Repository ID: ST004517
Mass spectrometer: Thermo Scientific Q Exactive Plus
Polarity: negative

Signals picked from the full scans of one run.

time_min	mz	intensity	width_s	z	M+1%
11.11	93.0635	2.1e5	4	-	-
11.11	878.6142	2.1e5	3	-	-
11.11	521.2737	2.0e5	4	-	-
11.11	327.2180	1.9e5	4	-	-
11.11	203.8937	1.7e5	4	-	-
11.11	869.5352	1.5e5	4	1	53
11.11	525.2167	1.4e5	4	-	-
11.11	457.2815	1.2e5	4	-	-
11.11	509.3120	1.2e5	7	-	-
11.11	383.2080	1.2e5	15	-	-
11.11	423.2390	9.2e4	5	-	-
11.11	93.1750	9.2e4	2	-	-
11.11	113.5737	8.8e4	4	-	-
11.13	97.4392	4.6e5	3	-	-
11.13	529.2848	2.3e5	7	-	-
11.13	465.3218	2.0e5	3	-	-
11.13	371.2445	1.6e5	5	-	-
11.13	552.2033	1.4e5	6	-	-
11.13	465.2387	1.0e5	6	-	-
11.13	835.5586	8.8e4	3	-	-
11.14	492.2589	8.2e5	6	1	27
11.14	553.2110	1.4e5	6	-	-
11.14	373.1693	1.4e5	5	-	-
11.14	995.6144	1.2e5	5	-	-
11.15	543.2563	9.9e4	4	-	-
11.16	697.3657	1.7e5	3	-	-
11.17	331.2493	2.4e5	3	1	20
11.17	375.1851	2.0e5	3	1	27
11.17	901.5644	1.4e5	4	1	65
11.17	965.5101	1.4e5	4	1	59
11.17	315.0516	1.3e5	4	-	-
11.17	263.1291	9.9e4	5	-	-
11.17	540.3374	9.7e4	3	-	-
11.18	493.2245	7.2e5	4	1	30
11.18	535.1461	4.7e5	4	1	27
11.18	943.5291	4.0e5	3	1	45
11.18	503.2291	2.5e5	4	1	28
11.18	341.1033	2.5e5	3	1	17
11.18	556.2200	2.2e5	4	1	25
11.18	988.5878	1.2e5	3	-	-
11.18	556.2581	1.1e5	3	-	-
11.18	571.1677	1.1e5	4	-	-
11.18	96.9601	8.9e4	8	-	-
11.20	423.2759	3.6e5	3	1	28
11.20	499.3284	2.4e5	3	1	44
11.20	895.5770	2.2e5	3	1	52
11.20	624.2899	2.2e5	3	2	68
11.20	555.2257	1.7e5	3	-	-
11.20	283.1555	1.2e5	3	-	-
11.20	553.3391	9.8e4	4	1	42
11.21	645.2934	8.9e5	3	1	42
11.21	485.2218	1.6e5	4	-	-
11.21	639.3040	1.3e5	7	1	46
11.21	207.9315	1.0e5	37	-	-
11.22	345.0620	1.9e5	4	1	17
11.22	528.2640	1.8e5	4	1	26
11.22	521.3243	1.4e5	3	1	39
11.22	547.2949	1.1e5	4	-	-
11.24	466.1988	4.5e5	3	1	21
11.24	530.3340	1.5e5	3	1	27
11.24	552.3548	9.8e4	3	-	-
11.24	671.2759	9.3e4	6	-	-
11.25	799.4639	4.3e5	6	1	50
11.25	643.2776	1.0e5	4	1	43
11.25	490.2638	1.2e5	2	1	40
11.26	481.3176	3.5e5	3	1	32
11.26	336.1601	1.4e5	4	2	38
11.27	379.0440	2.4e5	3	1	19
11.27	565.2842	1.5e5	3	1	35
11.27	576.4023	1.4e5	2	1	41
11.27	495.3334	1.1e5	3	-	-
11.27	463.3069	9.8e4	4	1	40
11.27	429.1957	9.7e4	3	1	17
11.28	257.1763	3.1e5	3	1	15
11.28	553.3209	1.9e5	3	1	32
11.28	443.1831	1.6e5	3	1	26
11.28	490.2813	1.4e5	3	1	29
11.28	399.1852	1.1e5	3	1	28
11.28	811.5607	9.8e4	2	1	50
11.28	457.1543	8.9e4	3	1	22
11.29	465.3225	2.9e5	3	1	33
11.29	509.2195	2.6e5	2	1	28
11.29	522.3077	9.7e4	2	-	-
11.29	603.2835	9.5e4	5	-	-
11.30	257.0824	1.9e5	3	1	15
11.31	392.2296	4.2e5	4	1	24
11.31	227.1293	2.1e5	4	-	-
11.31	495.2969	2.0e5	3	1	27
11.31	349.1661	1.8e5	3	1	18
11.32	397.2216	1.9e5	4	1	29
11.32	414.2500	1.4e5	4	1	23
11.32	392.2098	8.9e4	3	-	-
11.33	621.2936	4.5e5	4	1	35
11.33	469.0758	5.5e5	3	1	27
11.33	464.0840	3.7e5	3	1	21
11.33	486.0661	3.3e5	3	1	17
11.33	508.0869	1.2e5	4	1	24
11.33	803.2072	1.1e5	2	-	-
11.35	121.0295	2.2e5	21	-	-
11.35	501.0136	1.6e5	3	1	24
